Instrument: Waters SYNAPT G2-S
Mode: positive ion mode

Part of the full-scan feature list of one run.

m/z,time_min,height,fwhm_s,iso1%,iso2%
502.967,18.57,1.7e2,23,-,-
336.193,18.57,1.3e2,8,-,-
527.005,18.59,3.4e2,6,-,-
780.146,18.59,2.2e2,10,-,-
124.036,18.59,1.8e2,7,-,-
312.360,18.59,1.2e2,9,-,-
612.180,18.61,2.8e2,8,-,-
181.169,18.61,2.0e2,21,-,-
578.950,18.61,1.5e2,12,-,-
355.070,18.61,1.4e2,10,-,-
762.216,18.62,2.1e2,37,-,-
390.014,18.62,1.9e2,11,-,-
226.178,18.62,1.8e2,13,-,-
233.078,18.62,1.4e2,24,-,-
339.963,18.62,1.4e2,10,-,-
125.018,18.64,1.8e2,9,-,-
146.165,18.64,1.6e2,20,-,-
615.947,18.64,1.3e2,7,-,-
370.014,18.64,1.2e2,19,-,-
245.018,18.66,3.4e2,11,-,-
550.622,18.66,2.8e2,9,-,-
226.181,18.66,1.5e2,8,-,-
423.197,18.68,2.0e2,5,-,-
663.450,18.68,1.5e2,21,-,-
229.007,18.68,1.5e2,9,-,-
260.994,18.68,1.4e2,17,-,-
371.015,18.68,1.4e2,7,-,-
284.996,18.68,1.2e2,10,-,-
564.984,18.68,1.2e2,8,-,-
467.996,18.68,1.2e2,19,-,-
612.174,18.69,2.0e2,5,-,-
342.986,18.69,1.7e2,12,-,-
400.951,18.69,1.4e2,11,-,-
203.062,18.71,2.8e2,10,-,-
482.977,18.71,1.8e2,21,-,-
141.050,18.71,1.6e2,12,-,-
230.248,18.71,1.4e2,7,-,-
715.157,18.73,1.3e2,21,-,-
799.241,18.74,3.7e2,30,-,-
834.247,18.74,3.4e2,7,-,-
201.009,18.74,1.7e2,29,-,-
562.980,18.76,1.7e2,14,-,-
429.049,18.76,1.2e2,10,-,-
303.016,18.76,1.2e2,11,-,-
612.182,18.78,2.0e2,16,-,-
422.989,18.78,1.4e2,19,-,-
556.961,18.80,2.5e2,15,-,-
288.043,18.80,2.4e2,5,-,-
268.296,18.80,2.2e2,9,-,-
129.102,18.80,1.5e2,9,-,-
280.979,18.81,2.6e2,12,-,-
107.009,18.81,1.9e2,10,-,-
705.126,18.81,1.3e2,12,-,-
306.306,18.84,3.6e2,23,-,-
481.984,18.84,2.0e2,10,-,-
264.989,18.84,1.8e2,13,-,-
375.207,18.84,1.6e2,7,-,-
173.078,18.84,1.3e2,30,-,-
200.988,18.84,1.2e2,13,-,-
421.972,18.84,1.2e2,10,-,-
170.129,18.86,3.8e2,6,-,-
171.149,18.86,2.9e2,12,-,-
527.001,18.86,2.3e2,18,-,-
466.990,18.86,2.2e2,8,-,-
187.125,18.86,2.0e2,13,-,-
496.948,18.86,1.7e2,10,-,-
259.999,18.86,1.4e2,9,-,-
542.974,18.86,1.4e2,8,-,-
215.126,18.86,1.3e2,15,-,-
564.944,18.86,1.2e2,7,-,-
230.140,18.88,2.7e2,43,-,-
711.204,18.88,2.7e2,27,-,-
165.113,18.88,2.4e2,18,-,-
280.094,18.88,2.0e2,9,-,-
542.984,18.88,1.8e2,29,-,-
779.145,18.88,1.8e2,32,-,-
148.088,18.88,1.2e2,20,-,-
414.952,18.89,4.2e2,30,-,-
182.191,18.89,2.5e2,16,-,-
245.014,18.89,2.0e2,10,-,-
273.170,18.89,1.7e2,7,-,-
199.977,18.89,1.7e2,16,-,-
166.053,18.89,1.4e2,9,-,-
424.983,18.89,1.4e2,11,-,-
310.011,18.89,1.4e2,12,-,-
570.593,18.91,2.2e2,8,-,-
160.048,18.91,2.1e2,14,-,-
399.249,18.91,1.5e2,9,-,-
226.177,18.91,1.2e2,10,-,-
348.325,18.93,2.8e2,18,-,-
344.981,18.93,2.2e2,17,-,-
243.986,18.93,2.1e2,38,-,-
438.953,18.93,1.7e2,10,-,-
469.017,18.93,1.2e2,10,-,-
324.984,18.94,3.6e2,10,-,-
375.213,18.94,3.5e2,16,-,-
288.040,18.94,2.9e2,10,-,-
278.953,18.94,2.5e2,47,-,-
467.008,18.94,2.5e2,10,-,-
800.243,18.94,2.4e2,17,-,-
169.134,18.94,2.3e2,20,-,-
540.992,18.94,2.1e2,5,-,-
407.002,18.94,1.7e2,10,-,-
226.026,18.94,1.4e2,9,-,-
324.991,18.96,3.4e2,15,-,-
556.966,18.96,2.8e2,4,-,-
116.986,18.96,2.5e2,25,-,-
687.194,18.98,3.1e2,19,-,-
413.265,18.98,2.5e2,45,-,-
752.240,18.98,2.4e2,7,-,-
551.630,18.98,2.2e2,48,-,-
761.226,18.98,1.7e2,12,-,-
449.025,18.98,1.7e2,4,-,-
298.976,18.98,1.6e2,11,-,-
345.073,18.98,1.6e2,17,-,-
388.393,19.00,3.6e2,13,-,-
438.958,19.00,1.9e2,10,-,-
836.237,19.00,1.6e2,19,-,-
422.964,19.00,1.5e2,6,-,-
422.976,19.00,1.4e2,10,-,-
439.168,19.00,1.4e2,8,-,-
422.934,19.00,1.2e2,10,-,-
217.105,19.01,2.6e2,15,-,-
393.293,19.01,1.5e2,20,-,-
183.999,19.03,3.4e2,14,-,-
711.205,19.03,2.6e2,15,-,-
527.011,19.03,2.6e2,23,-,-
405.992,19.03,2.3e2,14,-,-
141.006,19.03,2.0e2,6,-,-
346.305,19.03,1.7e2,6,-,-
536.166,19.03,1.7e2,17,-,-
303.014,19.03,1.5e2,11,-,-
376.928,19.03,1.3e2,9,-,-
467.019,19.03,1.3e2,9,-,-
752.228,19.05,4.2e2,4,-,-
400.973,19.05,2.8e2,18,-,-
562.979,19.05,2.1e2,10,-,-
140.988,19.05,1.8e2,20,-,-
342.988,19.05,1.7e2,13,-,-
187.126,19.05,1.5e2,16,-,-
688.197,19.05,1.5e2,22,-,-
194.155,19.06,3.4e2,17,-,-
280.978,19.06,1.7e2,6,-,-
139.123,19.06,1.3e2,17,-,-
758.227,19.08,3.9e2,9,-,-
406.988,19.08,2.2e2,28,-,-
100.972,19.08,2.0e2,7,-,-
556.958,19.08,1.7e2,13,-,-
107.009,19.08,1.7e2,8,-,-
214.956,19.11,3.5e2,8,-,-
550.623,19.11,3.3e2,24,-,-
288.041,19.11,2.4e2,15,-,-
422.966,19.11,1.7e2,7,-,-
504.979,19.11,1.5e2,16,-,-
158.997,19.11,1.3e2,15,-,-
752.232,19.13,2.4e2,9,40,-
265.001,19.13,1.5e2,17,-,-
112.112,19.13,1.5e2,18,-,-
613.182,19.13,1.3e2,16,-,-
244.978,19.14,3.3e2,8,-,-
833.248,19.14,3.0e2,11,-,-
342.985,19.14,2.2e2,16,-,-
487.499,19.14,2.2e2,8,-,-
423.199,19.14,1.7e2,11,-,-
439.174,19.14,1.7e2,20,-,-
526.014,19.14,1.6e2,10,-,-
486.991,19.14,1.6e2,13,-,-
614.479,19.14,1.4e2,14,-,-
173.078,19.14,1.3e2,8,-,-
259.999,19.14,1.3e2,10,-,-
218.940,19.14,1.2e2,8,-,-
267.035,19.16,3.2e2,7,-,-
780.150,19.16,2.1e2,4,-,-
281.048,19.16,1.8e2,7,-,-
127.026,19.16,1.7e2,26,-,-
368.424,19.16,1.6e2,14,-,-
722.506,19.16,1.4e2,13,-,-
149.023,19.18,2.0e2,38,-,-
800.248,19.18,2.0e2,5,-,-
184.001,19.18,1.9e2,12,-,-
226.180,19.18,1.8e2,15,-,-
170.066,19.18,1.8e2,12,-,-
258.278,19.18,1.7e2,38,-,-
102.968,19.20,4.0e2,44,-,-
306.303,19.20,2.7e2,12,-,-
143.019,19.21,3.9e2,5,-,-
612.179,19.21,2.4e2,20,-,-
282.995,19.21,2.1e2,9,-,-
541.987,19.21,2.0e2,15,-,-
140.989,19.21,1.8e2,18,-,-
540.990,19.21,1.8e2,15,-,-
460.476,19.21,1.6e2,20,-,-
156.967,19.21,1.3e2,8,-,-
504.989,19.21,1.2e2,11,-,-
761.225,19.23,3.5e2,7,-,-
400.975,19.23,2.9e2,19,-,-
399.969,19.23,2.1e2,13,-,-
209.152,19.23,1.6e2,7,-,-
146.165,19.23,1.6e2,14,-,-
390.019,19.23,1.3e2,4,-,-
